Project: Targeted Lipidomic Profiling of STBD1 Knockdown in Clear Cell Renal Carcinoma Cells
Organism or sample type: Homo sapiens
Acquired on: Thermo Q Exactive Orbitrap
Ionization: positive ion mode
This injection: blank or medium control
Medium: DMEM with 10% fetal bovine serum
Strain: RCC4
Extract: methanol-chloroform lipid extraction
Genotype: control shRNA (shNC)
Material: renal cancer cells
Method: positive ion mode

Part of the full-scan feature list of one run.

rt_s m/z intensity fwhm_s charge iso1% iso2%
443 905.5141 1.9e4 10 - - -
443 968.6781 1.8e4 8 - - -
444 538.5200 4.4e4 10 1 40 -
444 753.5242 2.2e4 18 - - -
446 738.6474 2.5e4 12 - - -
448 698.5571 5.7e4 8 - - -
448 680.5461 3.2e4 11 - - -
448 945.6607 3.0e4 11 2 117 -
449 689.5597 3.8e5 10 1 39 10
449 720.5391 1.3e5 8 1 47 -
449 711.5416 6.9e4 10 1 48 -
449 496.5091 5.6e4 8 1 28 -
449 907.5310 4.8e4 8 1 62 -
449 482.5299 4.1e4 8 - - -
451 852.5597 2.9e5 8 1 40 13
451 830.5775 2.0e5 8 1 48 -
451 874.5416 2.0e5 8 1 44 13
451 847.6043 1.5e5 8 1 49 18
451 625.5197 1.4e5 10 1 45 -
451 942.5291 5.9e4 8 1 46 -
451 703.5747 4.4e4 23 1 42 -
451 850.2522 4.3e4 7 1 78 54
451 885.5485 4.3e4 8 - - -
451 681.3646 4.3e4 11 1 60 -
451 902.5758 3.5e4 8 1 79 -
451 809.6847 3.4e4 7 - - -
451 929.5142 3.2e4 8 1 55 -
451 923.6473 3.0e4 13 2 86 -
451 932.4992 2.9e4 8 - - -
451 868.5242 2.4e4 7 - - -
451 385.2737 2.0e4 19 - - -
451 768.4674 1.9e4 10 1 66 -
453 569.5416 6.5e4 8 - - -
453 856.5860 2.4e4 21 1 67 -
453 698.3913 2.1e4 11 1 51 -
453 782.4887 2.0e4 15 1 58 -
453 563.5041 2.0e4 8 - - -
453 878.5755 2.0e4 20 - - -
454 628.5881 9.6e4 8 1 42 -
454 602.5230 3.3e4 10 - - -
454 650.5700 2.6e4 8 - - -
454 688.4922 2.2e4 11 - - -
456 1340.9003 3.1e4 8 2 136 -
457 692.5231 1.6e5 13 1 40 -
459 485.5060 3.6e4 6 - - -
459 738.5081 2.8e4 6 - - -
461 627.5350 1.7e5 10 1 40 -
461 802.5358 1.0e5 13 1 54 -
461 525.4987 6.4e4 6 - - -
461 909.5469 6.2e4 10 1 51 -
461 749.5331 6.2e4 10 1 59 -
461 771.5150 5.8e4 18 1 56 -
461 904.5909 5.5e4 11 1 41 -
461 887.5648 4.8e4 11 - - -
461 931.5291 4.3e4 8 - - -
461 589.5194 3.3e4 11 - - -
461 870.5246 3.2e4 13 - - -
461 871.5284 3.2e4 10 - - -
461 818.5685 2.8e4 6 - - -
461 211.1327 1.7e4 27 - - -
462 313.2736 2.5e5 21 1 17 -
462 1215.7683 9.8e4 6 1 42 -
462 793.4976 6.6e4 14 - - -
462 902.1362 5.4e4 11 - - -
462 556.4423 5.0e4 26 - - -
462 724.6317 4.2e4 10 - - -
462 440.2170 3.6e4 143 - - -
462 736.5854 2.7e4 10 - - -
462 243.1227 2.5e4 39 - - -
462 336.3260 2.5e4 23 - - -
462 353.1117 2.1e4 68 - - -
462 344.3156 1.8e4 24 - - -
462 469.3929 1.7e4 23 - - -
464 712.5146 3.1e5 6 1 42 -
464 547.3997 1.7e5 6 1 32 -
464 724.5143 6.7e4 6 - - -
464 810.5290 5.9e4 11 - - -
464 696.5391 5.6e4 6 - - -
464 561.3788 4.6e4 6 - - -
464 639.5353 4.1e4 5 - - -
464 300.2531 3.2e4 10 - - -
464 413.3258 3.0e4 6 - - -
464 269.1744 2.6e4 8 - - -
464 417.2176 2.6e4 21 - - -
464 845.5288 2.6e4 15 - - -
464 1406.8138 2.6e4 6 - - -
464 265.2523 2.6e4 15 - - -
464 385.2942 2.5e4 18 - - -
464 414.2696 2.4e4 23 - - -
464 218.9196 2.3e4 68 - - -
464 217.1949 2.3e4 32 - - -
464 229.1071 2.0e4 21 - - -
464 267.1589 1.9e4 13 - - -
464 255.1588 1.9e4 29 - - -
464 243.1589 1.9e4 31 - - -
464 383.2787 1.8e4 13 - - -
464 236.1642 1.7e4 18 - - -
464 541.4501 1.7e4 18 - - -
465 777.5376 1.8e5 10 - - -
465 808.5753 1.4e5 13 - - -
465 664.5279 1.4e5 16 - - -
465 396.4200 7.5e4 8 - - -
465 606.5434 7.4e4 6 - - -
465 879.6214 4.3e4 13 2 85 -
465 896.5388 2.9e4 15 - - -
465 237.2211 2.6e4 29 - - -
465 215.1278 2.6e4 89 - - -
465 343.2478 2.3e4 26 - - -
465 307.1900 2.2e4 26 - - -
465 279.0932 2.2e4 26 - - -
465 234.1486 2.0e4 14 - - -
465 325.2374 1.7e4 19 - - -
467 1226.8092 4.1e5 8 1 89 40
467 1231.7647 3.5e5 6 1 89 38
467 1247.7383 3.2e5 6 1 79 35
467 797.5308 1.0e5 27 1 65 90
467 819.5124 7.6e4 13 - - -
467 821.5026 6.5e4 8 - - -
467 858.1088 5.1e4 15 - - -
467 235.1691 2.0e4 13 - - -
469 1254.8318 3.9e4 11 1 56 -
470 520.5091 1.0e5 5 - - -
470 1006.6667 7.6e4 6 - - -
470 554.5877 3.6e4 6 - - -
470 846.5252 2.9e4 19 - - -
472 757.5585 3.6e5 16 1 19 -
472 778.5368 2.6e5 10 1 46 -
472 693.6007 2.2e5 6 1 44 -
472 675.5896 1.2e5 6 - - -
472 314.2687 5.8e4 73 - - -
472 665.5306 5.7e4 13 - - -
472 906.4837 4.7e4 10 - - -
472 611.5428 4.1e4 15 - - -
472 794.5058 4.0e4 19 - - -
472 808.5101 2.7e4 8 - - -
472 328.2563 2.5e4 36 - - -
472 429.4051 2.4e4 24 - - -
472 227.2004 2.3e4 21 - - -
472 309.2058 2.3e4 16 - - -
472 344.2277 2.0e4 11 - - -
472 313.2007 2.0e4 15 - - -
472 234.1852 2.0e4 28 - - -
472 330.2638 1.9e4 11 - - -
472 460.2533 1.8e4 10 - - -
473 718.5384 3.7e5 16 1 41 -
473 854.5126 2.6e5 10 1 46 15
473 804.5514 2.4e5 8 1 51 -
473 346.3330 1.8e5 8 1 17 -
473 1506.0969 1.8e5 6 1 77 -
473 843.6815 1.7e5 6 1 48 -
473 1528.0794 1.4e5 6 1 81 -
473 780.5105 1.3e5 6 1 36 -
473 763.5369 1.3e5 8 - - -
473 848.4954 1.3e5 8 1 38 -
473 299.2579 1.3e5 10 - - -
473 922.4996 1.2e5 8 1 40 -
473 844.4839 1.1e5 10 1 34 36
473 1550.0602 1.1e5 6 1 108 43
473 829.6655 7.5e4 6 1 66 -
473 1484.1156 7.4e4 6 - - -
473 787.6183 7.4e4 6 - - -
473 916.4833 7.0e4 10 1 41 -
473 788.6210 6.1e4 6 - - -
473 741.5244 6.0e4 10 - - -
473 773.6039 5.7e4 8 1 45 -
473 610.5400 5.6e4 8 - - -
473 912.4711 5.2e4 11 1 39 37
473 801.6354 5.1e4 6 - - -
473 871.5010 4.4e4 10 - - -
473 836.0963 4.1e4 11 - - -
473 516.3327 3.9e4 15 - - -
473 984.4697 3.7e4 10 - - -
473 768.5514 3.6e4 6 - - -
473 834.5883 3.6e4 10 - - -
473 686.5098 3.2e4 8 - - -
473 330.3363 3.1e4 18 - - -
473 488.3009 3.1e4 21 - - -
473 239.1639 3.0e4 10 - - -
473 658.5101 3.0e4 23 - - -
473 311.2577 3.0e4 29 - - -
473 790.8068 2.9e4 15 - - -
473 857.6072 2.9e4 11 - - -
473 802.4992 2.9e4 8 - - -
473 832.5181 2.9e4 10 - - -
473 885.4413 2.8e4 11 - - -
473 446.2537 2.8e4 11 - - -
473 265.0032 2.7e4 21 - - -
473 1058.4761 2.5e4 10 - - -
473 443.4207 2.4e4 13 - - -
473 206.1903 2.4e4 34 - - -
473 902.4422 2.4e4 10 - - -
473 258.2791 2.2e4 24 - - -
473 222.1120 2.0e4 23 - - -
473 241.1431 1.8e4 11 - - -
473 209.1171 1.8e4 16 - - -
475 738.5068 2.2e5 8 1 40 -
475 740.5657 1.7e5 7 - - -
475 758.5845 8.2e4 7 - - -
475 786.6013 5.1e4 8 - - -
475 502.3165 4.7e4 16 - - -
